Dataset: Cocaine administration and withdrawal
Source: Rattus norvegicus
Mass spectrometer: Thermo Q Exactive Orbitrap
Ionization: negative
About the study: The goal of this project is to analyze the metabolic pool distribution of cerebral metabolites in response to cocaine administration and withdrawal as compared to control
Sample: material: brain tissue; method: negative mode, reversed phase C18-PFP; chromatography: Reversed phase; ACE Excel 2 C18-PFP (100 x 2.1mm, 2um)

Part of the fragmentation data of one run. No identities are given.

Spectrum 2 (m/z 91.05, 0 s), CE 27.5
mz 58.99, h 620 | mz 70.97, h 807 | mz 89.03, h 358 | mz 90.91, h 9999

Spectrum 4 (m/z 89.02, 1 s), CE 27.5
mz 71.01, h 60 | mz 89.04, h 9999

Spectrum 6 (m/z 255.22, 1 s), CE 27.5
mz 156.25, h 796 | mz 161.13, h 547 | mz 168.87, h 576 | mz 183.01, h 631 | mz 192.23, h 637 | mz 198.12, h 656 | mz 210.95, h 695 | mz 235.87, h 1072 | mz 236.95, h 9999 | mz 238.07, h 1022 | mz 242.69, h 503 | mz 245.73, h 594 | mz 247.08, h 1252 | mz 255.10, h 2160

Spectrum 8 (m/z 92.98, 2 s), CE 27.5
mz 92.88, h 9999

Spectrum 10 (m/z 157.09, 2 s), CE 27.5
mz 57.02, h 58 | mz 59.09, h 51 | mz 69.00, h 91 | mz 74.96, h 52 | mz 84.02, h 164 | mz 99.06, h 158 | mz 100.97, h 290 | mz 112.01, h 104 | mz 112.98, h 645 | mz 113.94, h 271 | mz 139.08, h 415 | mz 157.00, h 9999

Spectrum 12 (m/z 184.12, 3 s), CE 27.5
mz 57.04, h 1410 | mz 73.17, h 868 | mz 89.04, h 5825 | mz 101.04, h 2910 | mz 111.00, h 545 | mz 112.93, h 1130 | mz 125.01, h 576 | mz 138.92, h 9999 | mz 140.03, h 1661 | mz 141.14, h 2480 | mz 155.01, h 902 | mz 165.04, h 5771 | mz 165.83, h 1611 | mz 166.99, h 1357

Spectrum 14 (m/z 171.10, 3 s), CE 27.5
mz 97.06, h 134 | mz 98.68, h 124 | mz 111.10, h 180 | mz 112.98, h 135 | mz 122.69, h 268 | mz 124.82, h 220 | mz 125.97, h 250 | mz 127.10, h 2661 | mz 138.96, h 166 | mz 142.22, h 219 | mz 151.89, h 375 | mz 153.04, h 1776 | mz 153.86, h 167 | mz 171.12, h 9999

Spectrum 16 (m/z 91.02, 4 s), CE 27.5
mz 59.01, h 667 | mz 70.99, h 638 | mz 88.97, h 413 | mz 90.94, h 9999

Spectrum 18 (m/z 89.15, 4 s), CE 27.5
mz 88.14, h 1088 | mz 88.90, h 9999

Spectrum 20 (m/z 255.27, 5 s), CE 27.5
mz 192.04, h 467 | mz 195.20, h 1130 | mz 211.07, h 1470 | mz 236.81, h 9999 | mz 237.90, h 1385 | mz 242.01, h 608 | mz 245.77, h 1004 | mz 255.21, h 1902

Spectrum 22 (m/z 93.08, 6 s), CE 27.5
mz 92.93, h 9999

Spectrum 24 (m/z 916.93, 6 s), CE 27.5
mz 885.10, h 9999 | mz 898.71, h 8891

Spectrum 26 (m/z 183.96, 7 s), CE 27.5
mz 68.97, h 754 | mz 82.84, h 793 | mz 88.97, h 3567 | mz 97.13, h 1009 | mz 100.69, h 613 | mz 108.85, h 707 | mz 110.91, h 2206 | mz 113.02, h 786 | mz 125.15, h 580 | mz 139.13, h 9999 | mz 140.15, h 2004 | mz 149.11, h 1011 | mz 154.96, h 1620 | mz 165.09, h 3681

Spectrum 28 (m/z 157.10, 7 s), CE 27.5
mz 70.94, h 64 | mz 86.52, h 109 | mz 111.11, h 216 | mz 112.07, h 188 | mz 112.93, h 726 | mz 114.08, h 160 | mz 114.94, h 123 | mz 128.00, h 93 | mz 137.83, h 115 | mz 139.04, h 196 | mz 157.05, h 9999

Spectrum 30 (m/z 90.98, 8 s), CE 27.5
mz 58.95, h 620 | mz 70.85, h 629 | mz 88.99, h 249 | mz 90.88, h 9999

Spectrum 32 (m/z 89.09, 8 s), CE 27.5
mz 88.09, h 954 | mz 88.91, h 9999

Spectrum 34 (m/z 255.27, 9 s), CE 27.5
mz 210.63, h 1239 | mz 228.15, h 454 | mz 236.28, h 2717 | mz 236.97, h 9999 | mz 237.89, h 1182 | mz 240.24, h 451 | mz 255.24, h 4389

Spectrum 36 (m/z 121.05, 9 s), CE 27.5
mz 77.05, h 286 | mz 93.11, h 220 | mz 120.91, h 9999

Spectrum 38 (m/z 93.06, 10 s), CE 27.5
mz 92.87, h 9999

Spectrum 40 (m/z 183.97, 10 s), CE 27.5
mz 56.96, h 2014 | mz 88.96, h 3725 | mz 98.82, h 473 | mz 100.87, h 1413 | mz 108.93, h 501 | mz 113.12, h 489 | mz 139.12, h 9999 | mz 140.05, h 1260 | mz 141.13, h 1507 | mz 155.18, h 1388 | mz 156.17, h 539 | mz 165.07, h 3730

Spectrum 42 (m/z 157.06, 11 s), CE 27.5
mz 86.98, h 93 | mz 97.18, h 128 | mz 101.05, h 125 | mz 111.12, h 205 | mz 112.06, h 168 | mz 112.95, h 981 | mz 113.96, h 111 | mz 116.92, h 56 | mz 138.00, h 401 | mz 139.09, h 565 | mz 157.06, h 9999

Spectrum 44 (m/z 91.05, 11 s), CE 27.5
mz 58.98, h 513 | mz 70.39, h 173 | mz 70.99, h 783 | mz 88.95, h 324 | mz 90.88, h 9999

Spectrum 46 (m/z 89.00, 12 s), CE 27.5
mz 87.97, h 590 | mz 88.92, h 9999

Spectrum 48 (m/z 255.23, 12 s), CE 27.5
mz 211.05, h 1102 | mz 223.15, h 776 | mz 227.14, h 464 | mz 232.98, h 580 | mz 233.98, h 480 | mz 235.98, h 1362 | mz 236.82, h 9999 | mz 237.86, h 1575 | mz 242.40, h 1722 | mz 255.15, h 3061

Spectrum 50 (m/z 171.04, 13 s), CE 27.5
mz 82.96, h 112 | mz 101.87, h 95 | mz 109.17, h 180 | mz 111.81, h 291 | mz 114.92, h 82 | mz 124.93, h 500 | mz 126.15, h 191 | mz 127.08, h 1781 | mz 127.98, h 81 | mz 139.03, h 145 | mz 142.15, h 356 | mz 152.06, h 323 | mz 153.00, h 1544 | mz 171.09, h 9999

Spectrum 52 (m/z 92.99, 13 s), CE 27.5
mz 92.96, h 9999

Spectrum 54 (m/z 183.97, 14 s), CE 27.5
mz 68.82, h 558 | mz 88.92, h 5253 | mz 101.05, h 2470 | mz 108.95, h 951 | mz 122.35, h 718 | mz 124.16, h 495 | mz 124.96, h 552 | mz 139.06, h 9999 | mz 140.00, h 718 | mz 153.14, h 1360 | mz 155.05, h 832 | mz 165.03, h 4948 | mz 165.78, h 1771

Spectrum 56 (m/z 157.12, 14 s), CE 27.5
mz 94.92, h 129 | mz 96.86, h 84 | mz 101.02, h 88 | mz 110.97, h 82 | mz 112.92, h 893 | mz 116.53, h 103 | mz 126.11, h 133 | mz 126.99, h 63 | mz 138.21, h 182 | mz 139.13, h 558 | mz 157.05, h 9999

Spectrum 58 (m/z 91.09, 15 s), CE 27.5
mz 59.00, h 612 | mz 70.86, h 845 | mz 89.06, h 487 | mz 90.90, h 9999

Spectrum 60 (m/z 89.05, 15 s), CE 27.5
mz 88.99, h 9999

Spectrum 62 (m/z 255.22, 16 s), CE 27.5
mz 193.22, h 1207 | mz 195.02, h 540 | mz 211.07, h 1864 | mz 232.46, h 993 | mz 235.89, h 1433 | mz 236.93, h 9999 | mz 237.88, h 1492 | mz 240.33, h 726 | mz 244.86, h 856 | mz 245.87, h 1031 | mz 247.03, h 709 | mz 255.09, h 2597

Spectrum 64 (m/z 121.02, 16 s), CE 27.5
mz 77.15, h 281 | mz 93.06, h 172 | mz 120.96, h 9999

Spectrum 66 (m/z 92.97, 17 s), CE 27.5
mz 75.04, h 60 | mz 92.90, h 9999

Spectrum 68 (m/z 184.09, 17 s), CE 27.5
mz 69.01, h 1377 | mz 84.72, h 1051 | mz 88.96, h 7323 | mz 112.55, h 1882 | mz 116.01, h 1295 | mz 124.84, h 915 | mz 138.95, h 9999 | mz 139.99, h 1966 | mz 141.06, h 2293 | mz 143.10, h 1418 | mz 153.03, h 2135 | mz 155.30, h 867 | mz 164.93, h 6298 | mz 166.91, h 1252

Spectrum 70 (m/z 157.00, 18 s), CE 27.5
mz 58.92, h 70 | mz 84.96, h 59 | mz 87.10, h 58 | mz 96.87, h 58 | mz 98.89, h 255 | mz 111.07, h 181 | mz 112.95, h 483 | mz 127.26, h 135 | mz 128.91, h 95 | mz 129.86, h 72 | mz 138.11, h 139 | mz 139.01, h 386 | mz 157.00, h 9999

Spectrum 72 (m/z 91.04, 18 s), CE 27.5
mz 59.03, h 536 | mz 71.00, h 713 | mz 89.04, h 443 | mz 90.89, h 9999

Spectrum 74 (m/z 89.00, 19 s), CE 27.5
mz 88.93, h 9999

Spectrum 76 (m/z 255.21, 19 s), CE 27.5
mz 137.12, h 1050 | mz 210.06, h 657 | mz 211.00, h 3569 | mz 235.93, h 1706 | mz 236.84, h 9999 | mz 238.03, h 1185 | mz 245.37, h 1028 | mz 251.95, h 500 | mz 255.19, h 2575

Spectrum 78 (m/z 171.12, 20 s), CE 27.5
mz 75.14, h 130 | mz 115.12, h 144 | mz 125.07, h 968 | mz 125.93, h 188 | mz 127.06, h 2607 | mz 128.04, h 428 | mz 130.27, h 261 | mz 143.01, h 369 | mz 151.96, h 327 | mz 153.08, h 1210 | mz 154.07, h 482 | mz 171.05, h 9999

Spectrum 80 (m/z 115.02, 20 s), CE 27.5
mz 70.78, h 272 | mz 75.06, h 103 | mz 86.07, h 147 | mz 96.97, h 172 | mz 115.05, h 9999

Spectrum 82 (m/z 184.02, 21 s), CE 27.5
mz 88.91, h 6596 | mz 92.06, h 1983 | mz 109.11, h 2024 | mz 113.03, h 925 | mz 120.97, h 1182 | mz 125.15, h 1016 | mz 125.79, h 1926 | mz 139.13, h 9999 | mz 140.05, h 2739 | mz 151.22, h 974 | mz 153.14, h 2822 | mz 155.00, h 2095 | mz 165.00, h 7441 | mz 166.03, h 2551

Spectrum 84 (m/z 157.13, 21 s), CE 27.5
mz 71.28, h 146 | mz 73.07, h 63 | mz 111.13, h 301 | mz 112.33, h 143 | mz 112.96, h 1059 | mz 114.02, h 184 | mz 116.88, h 83 | mz 127.09, h 138 | mz 127.90, h 247 | mz 137.95, h 189 | mz 139.00, h 505 | mz 140.78, h 107 | mz 147.01, h 98 | mz 157.03, h 9999

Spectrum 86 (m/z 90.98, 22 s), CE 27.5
mz 58.97, h 392 | mz 61.09, h 25 | mz 70.97, h 456 | mz 88.92, h 417 | mz 90.86, h 9999

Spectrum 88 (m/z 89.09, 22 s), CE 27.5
mz 88.06, h 1110 | mz 88.89, h 9999

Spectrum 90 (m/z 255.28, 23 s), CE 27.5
mz 113.06, h 713 | mz 154.03, h 573 | mz 183.84, h 685 | mz 191.85, h 677 | mz 205.01, h 622 | mz 209.99, h 521 | mz 211.15, h 1548 | mz 222.03, h 630 | mz 226.72, h 614 | mz 236.96, h 9999 | mz 237.87, h 3100 | mz 245.29, h 1044 | mz 246.32, h 806 | mz 255.60, h 3571

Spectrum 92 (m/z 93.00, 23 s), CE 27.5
mz 90.97, h 63 | mz 92.91, h 9999

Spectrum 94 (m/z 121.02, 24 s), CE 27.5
mz 76.97, h 309 | mz 77.98, h 115 | mz 120.96, h 9999

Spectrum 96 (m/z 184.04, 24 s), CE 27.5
mz 57.09, h 809 | mz 88.86, h 5937 | mz 96.89, h 1075 | mz 101.06, h 1304 | mz 113.10, h 1629 | mz 121.04, h 734 | mz 137.03, h 765 | mz 138.91, h 9999 | mz 140.10, h 3698 | mz 141.19, h 1377 | mz 141.84, h 561 | mz 154.75, h 619 | mz 165.13, h 6108 | mz 167.07, h 1187

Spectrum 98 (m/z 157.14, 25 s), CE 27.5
mz 59.08, h 71 | mz 98.99, h 184 | mz 101.04, h 122 | mz 112.04, h 258 | mz 113.09, h 1063 | mz 115.13, h 202 | mz 116.84, h 143 | mz 126.86, h 119 | mz 128.85, h 170 | mz 138.88, h 484 | mz 157.02, h 9999

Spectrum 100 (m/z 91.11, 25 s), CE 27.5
mz 59.01, h 444 | mz 71.06, h 810 | mz 88.98, h 484 | mz 90.92, h 9999

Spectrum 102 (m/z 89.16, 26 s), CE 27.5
mz 88.01, h 1171 | mz 88.95, h 9999

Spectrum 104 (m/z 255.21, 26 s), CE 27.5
mz 210.94, h 2337 | mz 211.91, h 462 | mz 235.86, h 2024 | mz 236.91, h 9999 | mz 238.13, h 771 | mz 245.29, h 2468 | mz 246.44, h 545 | mz 254.93, h 1284

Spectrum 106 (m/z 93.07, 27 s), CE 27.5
mz 92.07, h 602 | mz 92.97, h 9999

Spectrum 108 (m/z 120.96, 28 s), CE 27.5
mz 76.94, h 91 | mz 93.13, h 66 | mz 101.05, h 71 | mz 120.94, h 9999

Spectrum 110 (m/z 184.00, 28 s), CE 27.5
mz 57.12, h 1434 | mz 69.05, h 1167 | mz 71.08, h 956 | mz 88.92, h 7519 | mz 100.99, h 1384 | mz 109.07, h 1642 | mz 113.02, h 967 | mz 115.06, h 758 | mz 125.16, h 950 | mz 139.01, h 9999 | mz 140.07, h 1432 | mz 141.09, h 841 | mz 164.97, h 3730 | mz 165.94, h 5048

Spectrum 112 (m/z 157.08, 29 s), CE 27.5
mz 82.96, h 127 | mz 95.04, h 124 | mz 99.01, h 89 | mz 110.97, h 86 | mz 112.85, h 677 | mz 114.09, h 101 | mz 116.94, h 83 | mz 128.16, h 149 | mz 129.09, h 92 | mz 130.10, h 85 | mz 138.98, h 507 | mz 157.03, h 9999

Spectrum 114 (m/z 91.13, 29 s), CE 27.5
mz 58.95, h 533 | mz 70.98, h 721 | mz 88.95, h 507 | mz 90.94, h 9999

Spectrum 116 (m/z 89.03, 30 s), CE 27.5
mz 87.91, h 600 | mz 88.94, h 9999

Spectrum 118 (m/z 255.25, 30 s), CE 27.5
mz 196.27, h 683 | mz 211.04, h 453 | mz 235.84, h 456 | mz 236.98, h 9999 | mz 237.99, h 1394 | mz 245.49, h 1362 | mz 255.14, h 976

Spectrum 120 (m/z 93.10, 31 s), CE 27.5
mz 92.92, h 9999

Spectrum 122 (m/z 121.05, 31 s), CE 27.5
mz 77.00, h 305 | mz 93.02, h 63 | mz 120.96, h 9999

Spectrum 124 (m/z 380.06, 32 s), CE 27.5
mz 158.97, h 1111 | mz 264.01, h 437 | mz 282.04, h 9999 | mz 283.05, h 775 | mz 336.07, h 760 | mz 362.04, h 1011

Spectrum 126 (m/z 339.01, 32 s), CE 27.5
mz 240.97, h 9999 | mz 294.12, h 655

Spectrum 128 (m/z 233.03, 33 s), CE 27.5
mz 144.96, h 9999 | mz 171.01, h 1803 | mz 215.04, h 480

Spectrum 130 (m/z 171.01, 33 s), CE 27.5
mz 127.07, h 9999

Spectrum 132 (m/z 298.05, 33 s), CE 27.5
mz 156.98, h 3188 | mz 236.03, h 2182 | mz 280.03, h 9999

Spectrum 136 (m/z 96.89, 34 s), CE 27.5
mz 79.09, h 113 | mz 97.03, h 9999

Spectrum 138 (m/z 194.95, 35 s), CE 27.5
mz 96.96, h 402 | mz 176.96, h 9999

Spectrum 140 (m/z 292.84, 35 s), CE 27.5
mz 194.86, h 9999

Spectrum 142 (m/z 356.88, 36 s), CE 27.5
mz 259.13, h 9999

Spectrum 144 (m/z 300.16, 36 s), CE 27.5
mz 96.90, h 5834 | mz 184.02, h 788 | mz 199.00, h 9999 | mz 264.02, h 1422 | mz 281.97, h 9477

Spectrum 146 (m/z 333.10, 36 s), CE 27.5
mz 152.88, h 9999 | mz 240.97, h 6220

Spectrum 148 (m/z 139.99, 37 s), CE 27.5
mz 78.88, h 9999 | mz 139.92, h 6152

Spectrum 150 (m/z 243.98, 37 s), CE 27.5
mz 96.85, h 9999 | mz 146.08, h 2236 | mz 181.36, h 3247 | mz 182.02, h 5561 | mz 198.10, h 481 | mz 199.50, h 6699

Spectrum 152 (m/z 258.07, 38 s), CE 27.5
mz 170.95, h 9999 | mz 239.09, h 498

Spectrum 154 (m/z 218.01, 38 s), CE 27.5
mz 167.99, h 9999

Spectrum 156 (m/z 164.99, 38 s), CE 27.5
mz 75.01, h 763 | mz 123.89, h 1307 | mz 128.96, h 3220 | mz 145.89, h 807 | mz 146.97, h 9999 | mz 164.96, h 1118

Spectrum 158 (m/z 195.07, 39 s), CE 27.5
mz 98.98, h 526 | mz 128.97, h 9999 | mz 158.91, h 1576 | mz 176.97, h 3152

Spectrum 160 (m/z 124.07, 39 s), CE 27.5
mz 124.00, h 9999

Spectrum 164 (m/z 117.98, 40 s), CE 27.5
mz 72.96, h 126 | mz 73.98, h 547 | mz 89.11, h 80 | mz 98.01, h 59 | mz 118.02, h 9999

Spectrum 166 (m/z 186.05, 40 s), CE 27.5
mz 90.88, h 1261 | mz 91.89, h 2546 | mz 93.04, h 1745 | mz 117.98, h 2939 | mz 123.02, h 1485 | mz 124.04, h 3818 | mz 130.06, h 1362 | mz 140.92, h 5317 | mz 146.01, h 1239 | mz 147.04, h 4599 | mz 148.00, h 3908 | mz 165.94, h 4030 | mz 166.98, h 9999 | mz 167.98, h 4558

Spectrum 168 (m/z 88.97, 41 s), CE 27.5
mz 59.04, h 1074 | mz 70.97, h 1557 | mz 88.90, h 9999

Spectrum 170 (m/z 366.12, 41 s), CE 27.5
mz 118.89, h 402 | mz 142.93, h 490 | mz 160.86, h 504 | mz 178.92, h 9999 | mz 180.00, h 458 | mz 185.09, h 1069 | mz 185.98, h 3632 | mz 275.52, h 446 | mz 276.13, h 1257 | mz 306.02, h 882 | mz 347.95, h 699

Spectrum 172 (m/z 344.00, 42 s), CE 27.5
mz 163.98, h 9999

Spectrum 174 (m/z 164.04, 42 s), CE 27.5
mz 63.00, h 6157 | mz 99.98, h 9999 | mz 164.05, h 1830

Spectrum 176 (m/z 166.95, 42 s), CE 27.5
mz 123.95, h 5414 | mz 167.03, h 9999

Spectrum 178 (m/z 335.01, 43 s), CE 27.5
mz 167.06, h 9999

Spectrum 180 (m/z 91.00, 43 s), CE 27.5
mz 59.08, h 182 | mz 71.00, h 246 | mz 89.15, h 361 | mz 91.13, h 9999

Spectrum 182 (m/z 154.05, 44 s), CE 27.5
mz 93.01, h 69 | mz 108.96, h 113 | mz 110.10, h 89 | mz 135.99, h 1053 | mz 136.99, h 945 | mz 154.08, h 9999

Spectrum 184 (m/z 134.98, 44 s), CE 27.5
mz 91.04, h 9999 | mz 135.01, h 1571

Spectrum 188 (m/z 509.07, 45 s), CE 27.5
mz 167.10, h 9999
